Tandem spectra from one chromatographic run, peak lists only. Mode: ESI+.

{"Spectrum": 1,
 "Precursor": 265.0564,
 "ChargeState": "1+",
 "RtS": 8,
 "mass": [61.0400, 84.9597, 98.9865, 101.9861, 102.9701, 116.9971, 130.0497, 135.0079, 144.9920, 163.0026, 177.9673, 181.0130, 205.0244, 210.0045],
 "I": [5, 16, 7, 4, 4, 7, 8, 7, 29, 100, 9, 12, 13, 5]}

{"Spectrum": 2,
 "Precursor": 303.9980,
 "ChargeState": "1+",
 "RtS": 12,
 "mass": [53.0728, 61.0401, 89.9030, 99.1231, 101.9728, 112.1003, 125.8671, 184.9765, 185.9839, 215.9731, 227.9826, 232.9978, 258.9776, 276.0037],
 "I": [4, 11, 5, 6, 5, 5, 6, 8, 9, 9, 9, 100, 9, 59]}

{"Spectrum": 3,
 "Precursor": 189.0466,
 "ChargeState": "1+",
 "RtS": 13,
 "mass": [101.0194, 118.0460, 119.0300, 129.0142, 137.0405, 147.0248, 148.0258, 161.0518, 165.0354, 179.0622],
 "I": [5, 8, 37, 9, 18, 100, 8, 21, 24, 10]}

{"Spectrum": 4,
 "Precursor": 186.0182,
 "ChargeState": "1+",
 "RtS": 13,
 "mass": [56.9652, 84.9598, 98.9865, 101.9862, 102.9702, 116.9971, 119.9967, 120.9808, 126.0912, 135.0076, 144.9919, 153.0183, 163.0026, 181.0130],
 "I": [5, 100, 21, 9, 23, 33, 8, 11, 6, 38, 16, 5, 58, 7]}

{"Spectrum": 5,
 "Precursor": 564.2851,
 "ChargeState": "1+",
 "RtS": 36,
 "mass": [86.0964, 155.1177, 201.1232, 202.1265, 229.1181, 247.1286, 318.1654],
 "I": [34, 5, 100, 5, 38, 8, 16]}

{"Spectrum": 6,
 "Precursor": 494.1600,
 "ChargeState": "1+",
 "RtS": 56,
 "mass": [114.0663, 122.0269, 127.0389, 146.0600, 164.0376, 188.0705, 189.0748, 205.0972],
 "I": [7, 8, 14, 19, 15, 100, 5, 23]}

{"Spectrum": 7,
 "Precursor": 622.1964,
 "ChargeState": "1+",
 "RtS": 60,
 "mass": [146.0599, 188.0705, 189.0740, 205.0971],
 "I": [12, 100, 5, 51]}

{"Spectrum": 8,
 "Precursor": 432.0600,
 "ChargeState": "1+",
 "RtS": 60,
 "mass": [114.0664, 127.0392, 188.0705, 189.0742, 206.0127, 224.0230, 225.0266, 230.0235, 242.0336, 248.0342, 266.0445, 287.9841, 311.9955, 330.0064, 348.0167],
 "I": [5, 6, 15, 5, 21, 94, 5, 25, 23, 46, 61, 16, 24, 100, 15]}

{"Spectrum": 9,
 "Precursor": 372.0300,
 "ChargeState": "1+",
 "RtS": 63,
 "mass": [98.9865, 114.0663, 116.9972, 147.0763, 178.0173, 180.0327, 196.0277, 198.0549, 206.0125, 224.0230, 230.0235, 242.0331, 248.0340, 266.0444, 284.0556, 287.9840, 311.9951, 330.0060],
 "I": [4, 10, 5, 5, 6, 5, 6, 5, 22, 100, 22, 18, 36, 42, 4, 13, 9, 35]}

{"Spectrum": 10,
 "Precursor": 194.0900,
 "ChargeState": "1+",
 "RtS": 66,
 "mass": [61.0406, 70.0654, 120.0444, 134.0600, 135.0439, 137.0707],
 "I": [6, 6, 20, 100, 12, 5]}

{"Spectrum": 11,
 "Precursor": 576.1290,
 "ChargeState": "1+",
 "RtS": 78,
 "mass": [192.0330, 210.0437, 228.0543, 236.0229, 254.0333, 255.0370, 272.0445, 327.1012, 345.1122, 353.0813, 371.0914, 397.0706, 398.0738, 415.0811],
 "I": [29, 96, 19, 55, 100, 5, 5, 29, 5, 7, 4, 82, 10, 34]}

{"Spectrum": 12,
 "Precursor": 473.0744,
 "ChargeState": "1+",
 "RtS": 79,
 "mass": [105.0335, 118.0651, 182.9737, 208.0056, 225.0316, 226.0166, 250.0267, 268.0417, 310.0388, 325.0631, 326.0661, 327.0437, 328.0500, 341.0567, 343.0742, 413.0428],
 "I": [13, 52, 4, 48, 16, 11, 17, 7, 5, 100, 9, 5, 13, 7, 16, 6]}

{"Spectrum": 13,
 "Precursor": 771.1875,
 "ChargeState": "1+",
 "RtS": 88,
 "mass": [116.0020, 206.0486, 259.0751, 260.0547, 260.0792, 275.0694, 277.0854, 293.0804, 321.0756, 339.0865, 344.1277, 427.1180, 507.0774, 567.1769],
 "I": [4, 14, 100, 7, 5, 7, 70, 4, 38, 11, 5, 18, 6, 8]}

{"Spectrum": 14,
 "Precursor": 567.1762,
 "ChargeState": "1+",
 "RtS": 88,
 "mass": [97.9914, 116.0019, 130.0493, 134.0125, 142.0175, 160.0283, 192.0335, 206.0487, 224.0587, 259.0751, 260.0556, 277.0855, 303.0702, 321.0747, 344.1282, 395.1263, 567.1747],
 "I": [5, 6, 4, 7, 7, 15, 10, 13, 5, 100, 7, 76, 12, 7, 17, 4, 5]}

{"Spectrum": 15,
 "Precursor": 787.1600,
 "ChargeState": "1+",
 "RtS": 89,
 "mass": [157.9900, 175.0168, 208.0055, 232.0418, 234.0210, 257.9803, 273.0324, 275.0476, 287.1010, 288.1031, 293.0572, 294.0607, 307.0372, 319.0382, 360.1004, 361.0845, 442.0812, 443.0847],
 "I": [7, 6, 12, 13, 100, 5, 15, 72, 23, 5, 99, 5, 69, 33, 5, 7, 23, 16]}

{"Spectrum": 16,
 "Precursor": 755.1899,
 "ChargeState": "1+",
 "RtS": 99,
 "mass": [116.0019, 142.0174, 160.0279, 192.0330, 206.0490, 259.0751, 260.0557, 277.0855, 321.0758, 344.1282, 479.1974, 491.0809, 567.1768],
 "I": [5, 4, 7, 6, 11, 100, 7, 69, 10, 14, 6, 7, 16]}

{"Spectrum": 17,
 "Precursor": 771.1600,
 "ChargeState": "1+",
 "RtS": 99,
 "mass": [157.9901, 175.0163, 208.0055, 232.0423, 234.0212, 259.0751, 273.0324, 274.0394, 275.0468, 277.0855, 293.0576, 294.0611, 307.0367, 319.0374, 360.0991, 361.0857, 411.1006, 539.1573],
 "I": [13, 9, 13, 23, 100, 18, 17, 57, 73, 11, 91, 5, 60, 32, 10, 12, 10, 9]}

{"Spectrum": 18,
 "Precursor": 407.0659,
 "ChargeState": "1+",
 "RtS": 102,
 "mass": [98.9866, 116.9973, 135.0076, 153.0912, 181.0172, 199.0276, 214.9645, 217.0383, 223.0389, 241.0496, 244.9790, 262.9894, 281.0004, 287.0003, 305.0107, 306.0134, 323.0216, 347.0340],
 "I": [7, 8, 6, 6, 19, 46, 4, 4, 11, 24, 19, 75, 10, 23, 100, 4, 39, 7]}

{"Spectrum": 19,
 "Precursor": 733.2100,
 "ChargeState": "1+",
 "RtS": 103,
 "mass": [142.0180, 160.0280, 206.0490, 227.0718, 237.0918, 255.1017, 259.0750, 273.1105, 277.0851, 289.0391, 306.0630, 321.0769, 322.1437, 323.1288, 344.1279, 491.0784, 515.8582, 545.1910],
 "I": [9, 13, 11, 8, 32, 70, 100, 11, 65, 7, 41, 8, 10, 10, 10, 8, 8, 39]}

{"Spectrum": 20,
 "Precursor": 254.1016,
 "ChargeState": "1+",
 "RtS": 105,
 "mass": [61.0400, 81.0336, 108.0442, 111.0441, 114.0662, 127.0388, 137.0598, 146.0599, 148.0755, 172.0754, 176.0705, 177.0299, 188.0706, 190.0863, 206.0818, 218.0814, 236.0918, 254.0993],
 "I": [28, 72, 22, 13, 25, 26, 46, 13, 29, 29, 27, 43, 77, 29, 48, 39, 30, 100]}

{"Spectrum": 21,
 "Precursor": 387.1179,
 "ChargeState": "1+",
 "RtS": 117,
 "mass": [59.0495, 117.0907, 169.0284, 181.0170, 187.0388, 193.1434, 199.0280, 228.0898, 239.1061, 241.0496, 244.9790, 257.1165, 262.9890, 283.0954, 301.1062, 305.0101, 323.0211, 345.0969],
 "I": [21, 11, 26, 12, 35, 11, 26, 11, 10, 11, 6, 21, 31, 23, 100, 42, 15, 43]}

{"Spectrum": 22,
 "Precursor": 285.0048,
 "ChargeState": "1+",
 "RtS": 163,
 "mass": [117.0572, 143.0730, 158.0841, 164.0705, 224.9739, 225.9684, 226.9724, 238.9999, 266.9838, 267.9786, 268.9822],
 "I": [18, 20, 4, 28, 6, 99, 5, 6, 7, 100, 7]}

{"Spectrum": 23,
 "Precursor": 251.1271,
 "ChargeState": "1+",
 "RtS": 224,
 "mass": [79.0544, 81.0700, 85.0285, 91.0542, 93.0697, 107.0492, 111.0440, 121.1011, 129.0545, 133.0647, 145.1013, 149.0960, 173.0961, 187.1113, 191.1065, 215.1071, 233.1169, 251.1252],
 "I": [15, 11, 100, 11, 11, 10, 11, 11, 11, 10, 11, 11, 10, 13, 16, 10, 16, 83]}

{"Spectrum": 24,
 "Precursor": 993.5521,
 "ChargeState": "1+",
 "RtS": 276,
 "mass": [61.0400, 141.0181, 255.2105, 273.2208, 274.2245, 291.2312, 351.2644, 431.2422],
 "I": [100, 16, 51, 55, 4, 11, 4, 11]}

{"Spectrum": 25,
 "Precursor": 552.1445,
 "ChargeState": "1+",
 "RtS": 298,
 "mass": [66.0318, 165.0121, 181.0108, 199.0213, 214.0837, 339.2675, 357.2780, 358.2810, 376.1131, 377.1170],
 "I": [15, 5, 6, 22, 76, 6, 22, 6, 100, 13]}

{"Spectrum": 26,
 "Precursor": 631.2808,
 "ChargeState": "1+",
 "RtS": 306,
 "mass": [52.9501, 95.0856, 103.9225, 193.0056, 240.0525, 329.1156, 347.1271, 356.0928, 365.1385, 631.2827],
 "I": [5, 8, 7, 7, 8, 14, 100, 9, 17, 16]}

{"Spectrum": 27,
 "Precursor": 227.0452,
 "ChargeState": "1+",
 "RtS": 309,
 "mass": [84.9597, 98.9864, 100.1120, 101.9862, 102.9701, 114.0661, 116.9971, 119.9968, 120.9805, 135.0076, 144.9920, 163.0025, 181.0130, 186.0185],
 "I": [42, 10, 5, 7, 11, 35, 14, 5, 4, 16, 27, 100, 11, 5]}

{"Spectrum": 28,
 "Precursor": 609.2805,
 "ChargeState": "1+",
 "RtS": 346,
 "mass": [98.9754, 98.9863, 116.9969, 128.9859, 135.0077, 144.9808, 158.9964, 172.9867, 187.0037, 190.9983, 205.0139, 209.0084, 233.0084, 251.0188, 275.0191, 447.2055, 507.2253, 549.2485],
 "I": [22, 26, 33, 15, 30, 14, 18, 15, 36, 86, 52, 33, 100, 16, 19, 16, 21, 49]}

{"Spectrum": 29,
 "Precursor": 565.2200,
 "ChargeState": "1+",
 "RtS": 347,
 "mass": [114.0661, 131.9742, 132.9693, 174.9802, 186.9803, 192.9903, 202.9758, 204.9909, 206.9695, 248.9810, 290.9903, 477.1963],
 "I": [40, 19, 9, 100, 27, 31, 16, 11, 6, 11, 18, 6]}

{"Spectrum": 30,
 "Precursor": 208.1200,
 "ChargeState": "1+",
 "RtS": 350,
 "mass": [58.0656, 84.9598, 102.9702, 115.9640, 117.9597, 120.9808, 125.9863, 143.9968, 149.0595, 162.0071, 167.0565, 190.1074],
 "I": [6, 100, 22, 5, 4, 12, 13, 36, 6, 5, 12, 21]}

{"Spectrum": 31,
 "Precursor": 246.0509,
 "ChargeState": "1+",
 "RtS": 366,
 "mass": [84.9598, 98.9866, 101.9861, 102.9702, 116.9973, 135.0076, 144.9921, 163.0026, 181.0132, 186.0192, 205.0244],
 "I": [27, 10, 6, 5, 11, 10, 30, 100, 13, 5, 5]}

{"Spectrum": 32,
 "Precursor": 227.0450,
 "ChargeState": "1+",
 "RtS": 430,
 "mass": [84.9597, 98.9865, 101.9862, 102.9702, 114.0662, 114.9563, 115.9640, 116.9718, 116.9970, 117.9797, 119.9750, 132.9667, 135.0075, 144.9919, 161.9695, 163.0025, 163.9650, 181.0130],
 "I": [44, 11, 7, 10, 8, 13, 11, 14, 16, 33, 14, 9, 15, 28, 37, 100, 17, 14]}

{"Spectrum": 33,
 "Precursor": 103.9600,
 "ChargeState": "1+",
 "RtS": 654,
 "mass": [58.0656, 59.0608, 61.0400, 62.0371, 62.0434, 64.0187, 95.0490],
 "I": [100, 4, 29, 6, 13, 5, 5]}

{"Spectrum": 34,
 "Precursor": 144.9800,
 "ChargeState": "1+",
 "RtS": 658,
 "mass": [62.9294, 103.9554, 121.9660, 144.9821],
 "I": [21, 11, 100, 6]}

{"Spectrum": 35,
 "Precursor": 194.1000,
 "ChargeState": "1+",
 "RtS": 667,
 "mass": [54.0345, 81.0448, 114.0662, 114.9816, 123.0664, 153.0662, 166.1087, 166.1477, 194.1035],
 "I": [4, 48, 100, 4, 20, 8, 72, 4, 27]}

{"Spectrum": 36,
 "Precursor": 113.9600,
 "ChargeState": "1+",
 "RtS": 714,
 "mass": [71.0294, 72.9374, 79.0094, 80.0345, 86.0713, 90.0007, 90.0349, 90.9476, 91.0005, 99.0060, 100.0058, 100.0242, 104.0820, 108.0111, 113.9639],
 "I": [100, 68, 6, 32, 39, 84, 8, 10, 39, 67, 27, 5, 5, 4, 6]}

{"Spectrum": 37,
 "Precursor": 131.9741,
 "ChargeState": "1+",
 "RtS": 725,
 "mass": [56.9652, 61.0400, 68.0077, 72.9373, 77.0129, 86.0181, 87.0041, 88.0042, 89.0018, 90.9475, 97.0094, 98.0071, 100.0285, 113.9635, 115.9639, 116.9721, 117.9593, 131.9741],
 "I": [20, 16, 37, 15, 92, 13, 21, 100, 45, 6, 32, 15, 8, 20, 22, 4, 10, 10]}

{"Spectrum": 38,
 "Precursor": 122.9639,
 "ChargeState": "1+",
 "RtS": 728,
 "mass": [56.9652, 61.0400, 70.0128, 79.0180, 88.0231],
 "I": [33, 5, 14, 100, 56]}

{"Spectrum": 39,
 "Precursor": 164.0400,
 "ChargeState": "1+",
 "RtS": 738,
 "mass": [61.0400, 84.9597, 98.9864, 102.9703, 113.9638, 116.9657, 116.9971, 118.9676, 119.9751, 120.9810, 131.9741, 135.0076, 138.9814, 139.0293, 139.9820, 140.9722, 141.0249, 164.0411],
 "I": [12, 46, 7, 12, 9, 5, 11, 7, 8, 6, 6, 19, 5, 9, 10, 8, 100, 37]}

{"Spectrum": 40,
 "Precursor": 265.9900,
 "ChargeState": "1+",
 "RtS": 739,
 "mass": [84.9598, 90.9477, 124.9770, 130.0499, 134.9613, 144.9919, 148.9885, 149.9720, 152.9713, 163.0026, 166.9988, 177.9671, 181.0125, 191.9939, 194.9941, 195.9777, 205.9615, 210.0044],
 "I": [15, 18, 8, 12, 18, 21, 14, 12, 9, 59, 10, 100, 7, 13, 13, 35, 7, 49]}

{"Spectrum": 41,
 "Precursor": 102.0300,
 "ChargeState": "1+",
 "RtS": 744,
 "mass": [56.9652, 60.0448, 61.0400, 85.0284],
 "I": [6, 11, 100, 5]}

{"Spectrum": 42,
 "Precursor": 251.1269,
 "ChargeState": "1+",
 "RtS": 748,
 "mass": [61.0401, 148.9771, 150.9356, 168.9461, 174.9922, 191.9830, 193.0023, 208.9542, 209.1173, 210.9676],
 "I": [6, 4, 34, 100, 4, 4, 5, 19, 16, 31]}

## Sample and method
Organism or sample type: Homo sapiens
Instrument: Q Exactive
Study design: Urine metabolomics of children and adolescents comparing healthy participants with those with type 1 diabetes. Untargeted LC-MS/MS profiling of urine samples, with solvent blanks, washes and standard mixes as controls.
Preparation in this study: Urine analyzed by C18 reversed-phase UHPLC on a Q Exactive mass spectrometer in positive ionization mode.
This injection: method: C18 RP-UHPLC positive mode, Q Exactive; clinical group: healthy; material: urine
Title: SEED Grants - - Urine
Keywords: GNPS, Urine, SEED Grants, Metabolomics
Accession: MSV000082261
